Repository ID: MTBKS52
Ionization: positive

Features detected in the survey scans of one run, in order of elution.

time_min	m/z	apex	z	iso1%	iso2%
17.21	525.517	3.1e1	-	-	-
17.21	599.636	1.9e1	-	-	-
17.21	637.839	1.5e1	-	-	-
17.22	859.601	4.2e1	-	-	-
17.22	586.523	4.1e1	-	-	-
17.22	541.540	2.7e1	-	-	-
17.22	498.502	2.5e1	-	-	-
17.22	543.467	2.0e1	-	-	-
17.23	690.677	5.8e1	-	-	-
17.23	591.561	5.8e1	-	-	-
17.23	522.507	4.3e1	-	-	-
17.23	401.938	3.7e1	-	-	-
17.23	742.701	2.6e1	-	-	-
17.23	754.722	2.5e1	-	-	-
17.23	705.714	2.4e1	-	-	-
17.23	385.290	1.6e1	-	-	-
17.23	959.559	5.7e1	-	-	-
17.23	577.538	5.0e1	-	-	-
17.23	603.557	4.6e1	-	-	-
17.23	229.139	3.8e1	-	-	-
17.23	547.494	3.3e1	-	-	-
17.23	748.717	2.8e1	-	-	-
17.23	197.971	2.0e1	-	-	-
17.23	186.147	1.8e1	-	-	-
17.23	576.420	1.8e1	-	-	-
17.23	569.466	1.7e1	-	-	-
17.23	452.411	1.5e1	-	-	-
17.23	331.209	1.5e1	-	-	-
17.24	640.601	5.2e1	-	-	-
17.24	611.621	4.8e1	-	-	-
17.24	670.620	4.7e1	-	-	-
17.24	706.689	4.5e1	-	-	-
17.24	588.552	4.2e1	-	-	-
17.24	535.497	3.6e1	-	-	-
17.24	146.982	3.2e1	-	-	-
17.24	444.327	2.9e1	-	-	-
17.24	197.978	2.6e1	-	-	-
17.24	527.537	2.2e1	-	-	-
17.24	554.423	1.6e1	-	-	-
17.25	623.616	5.6e1	-	-	-
17.25	736.546	5.1e1	-	-	-
17.25	574.535	4.9e1	-	-	-
17.25	730.704	3.7e1	-	-	-
17.25	714.687	3.6e1	-	-	-
17.25	625.537	3.0e1	-	-	-
17.25	709.716	2.6e1	-	-	-
17.25	497.470	1.7e1	-	-	-
17.25	103.957	1.6e1	-	-	-
17.26	487.362	5.7e1	-	-	-
17.26	684.638	5.0e1	-	-	-
17.26	536.509	4.7e1	-	-	-
17.26	469.919	3.9e1	-	-	-
17.26	696.508	3.0e1	-	-	-
17.27	656.612	5.1e1	-	-	-
17.27	589.543	4.7e1	-	-	-
17.27	129.987	4.7e1	-	-	-
17.27	553.550	4.5e1	-	-	-
17.27	534.492	4.5e1	-	-	-
17.27	560.506	3.4e1	-	-	-
17.27	217.107	2.6e1	-	-	-
17.27	506.464	2.5e1	-	-	-
17.27	754.432	2.3e1	-	-	-
17.28	821.547	5.8e1	-	-	-
17.28	672.630	5.3e1	-	-	-
17.28	531.385	4.5e1	-	-	-
17.28	601.551	4.5e1	-	-	-
17.28	663.650	4.1e1	-	-	-
17.28	583.589	3.6e1	-	-	-
17.28	584.606	3.0e1	-	-	-
17.28	1103.742	2.8e1	-	-	-
17.28	146.981	2.8e1	-	-	-
17.28	182.186	2.6e1	-	-	-
17.28	861.666	1.7e1	-	-	-
17.28	509.485	1.7e1	-	-	-
17.28	633.610	5.3e1	-	-	-
17.28	708.716	4.8e1	-	-	-
17.28	645.604	4.5e1	-	-	-
17.28	700.660	4.2e1	-	-	-
17.28	498.901	4.0e1	-	-	-
17.28	522.498	3.4e1	-	-	-
17.28	182.190	3.4e1	-	-	-
17.28	525.523	3.0e1	-	-	-
17.28	792.596	2.9e1	-	-	-
17.28	598.619	2.9e1	-	-	-
17.28	555.569	2.6e1	-	-	-
17.29	617.575	5.7e1	-	-	-
17.29	273.167	5.5e1	-	-	-
17.29	355.283	5.3e1	-	-	-
17.29	588.540	5.3e1	-	-	-
17.29	659.626	4.2e1	-	-	-
17.29	326.879	2.6e1	-	-	-
17.30	625.635	4.5e1	-	-	-
17.30	629.570	4.5e1	-	-	-
17.30	720.722	3.8e1	-	-	-
17.30	643.595	3.6e1	-	-	-
17.30	215.127	3.3e1	-	-	-
17.30	584.503	3.1e1	-	-	-
17.30	585.509	2.9e1	-	-	-
17.30	537.913	2.5e1	-	-	-
17.30	571.602	1.9e1	-	-	-
17.30	727.690	1.8e1	-	-	-
17.30	576.921	1.5e1	-	-	-
17.31	637.638	4.8e1	-	-	-
17.31	589.535	4.2e1	-	-	-
17.31	613.539	3.7e1	-	-	-
17.31	508.489	3.6e1	-	-	-
17.31	627.553	3.5e1	-	-	-
17.31	575.406	3.2e1	-	-	-
17.31	427.291	2.6e1	-	-	-
17.31	528.544	2.2e1	-	-	-
17.31	527.545	1.8e1	-	-	-
17.31	844.639	1.7e1	-	-	-
17.32	716.684	4.0e1	-	-	-
17.32	734.778	3.5e1	-	-	-
17.32	365.882	1.7e1	-	-	-
17.33	273.170	5.1e1	-	-	-
17.33	698.657	3.7e1	-	-	-
17.33	401.941	3.6e1	-	-	-
17.33	229.142	3.2e1	-	-	-
17.33	523.496	2.6e1	-	-	-
17.33	478.422	1.8e1	-	-	-
17.34	642.590	5.5e1	-	-	-
17.34	621.615	5.5e1	-	-	-
17.34	672.640	5.0e1	-	-	-
17.34	651.659	4.3e1	-	-	-
17.34	656.596	4.3e1	-	-	-
17.34	575.524	4.2e1	-	-	-
17.34	731.715	2.9e1	-	-	-
17.34	102.090	1.7e1	-	-	-
17.34	700.674	3.9e1	-	-	-
17.34	549.509	3.8e1	-	-	-
17.34	712.659	3.6e1	-	-	-
17.34	496.480	3.2e1	-	-	-
17.34	733.730	2.3e1	-	-	-
17.34	505.454	1.8e1	-	-	-
17.35	702.677	4.8e1	-	-	-
17.35	522.494	4.1e1	-	-	-
17.35	542.564	3.1e1	-	-	-
17.35	683.631	2.9e1	-	-	-
17.35	571.487	2.6e1	-	-	-
17.36	730.707	3.9e1	-	-	-
17.36	587.523	3.7e1	-	-	-
17.36	520.486	3.5e1	-	-	-
17.36	641.575	3.2e1	-	-	-
17.36	525.512	3.1e1	-	-	-
17.36	484.480	2.4e1	-	-	-
17.36	841.796	2.2e1	-	-	-
17.37	401.932	4.2e1	-	-	-
17.37	522.504	4.1e1	-	-	-
17.37	304.970	3.7e1	-	-	-
17.37	684.633	3.6e1	-	-	-
17.37	537.510	3.3e1	-	-	-
17.37	613.526	3.3e1	-	-	-
17.37	605.892	2.8e1	-	-	-
17.37	544.482	2.7e1	-	-	-
17.37	533.473	2.1e1	-	-	-
17.37	515.354	1.8e1	-	-	-
17.37	796.775	1.5e1	-	-	-
17.38	581.576	5.2e1	-	-	-
17.38	524.511	4.9e1	-	-	-
17.38	670.615	4.7e1	-	-	-
17.38	526.534	4.3e1	-	-	-
17.38	643.583	3.3e1	-	-	-
17.38	626.663	3.2e1	-	-	-
17.38	573.518	2.9e1	-	-	-
17.38	639.557	2.9e1	-	-	-
17.38	740.702	2.1e1	-	-	-
17.38	700.534	1.9e1	-	-	-
17.38	500.510	1.7e1	-	-	-
17.39	704.697	5.7e1	-	-	-
17.39	551.527	4.6e1	-	-	-
17.39	539.535	3.9e1	-	-	-
17.39	732.740	3.9e1	-	-	-
17.39	671.635	2.5e1	-	-	-
17.39	478.430	2.3e1	-	-	-
17.39	102.092	2.1e1	-	-	-
17.39	707.632	2.0e1	-	-	-
17.39	540.541	5.7e1	-	-	-
17.39	649.646	4.1e1	-	-	-
17.39	673.636	3.9e1	-	-	-
17.39	659.620	3.3e1	-	-	-
17.39	689.161	3.1e1	-	-	-
17.39	506.475	2.9e1	-	-	-
17.39	555.561	2.8e1	-	-	-
17.39	686.195	2.6e1	-	-	-
17.39	519.454	1.8e1	-	-	-
17.39	727.673	1.7e1	-	-	-
17.40	675.662	4.0e1	-	-	-
17.40	697.637	3.2e1	-	-	-
17.40	703.692	2.4e1	-	-	-
17.40	518.465	2.1e1	-	-	-
17.40	557.473	2.0e1	-	-	-
17.40	507.461	1.9e1	-	-	-
17.41	631.594	5.3e1	-	-	-
17.41	563.526	4.6e1	-	-	-
17.41	215.129	3.2e1	-	-	-
17.41	520.478	3.2e1	-	-	-
17.41	482.459	2.4e1	-	-	-
17.41	571.609	1.5e1	-	-	-
17.41	945.819	1.3e1	-	-	-
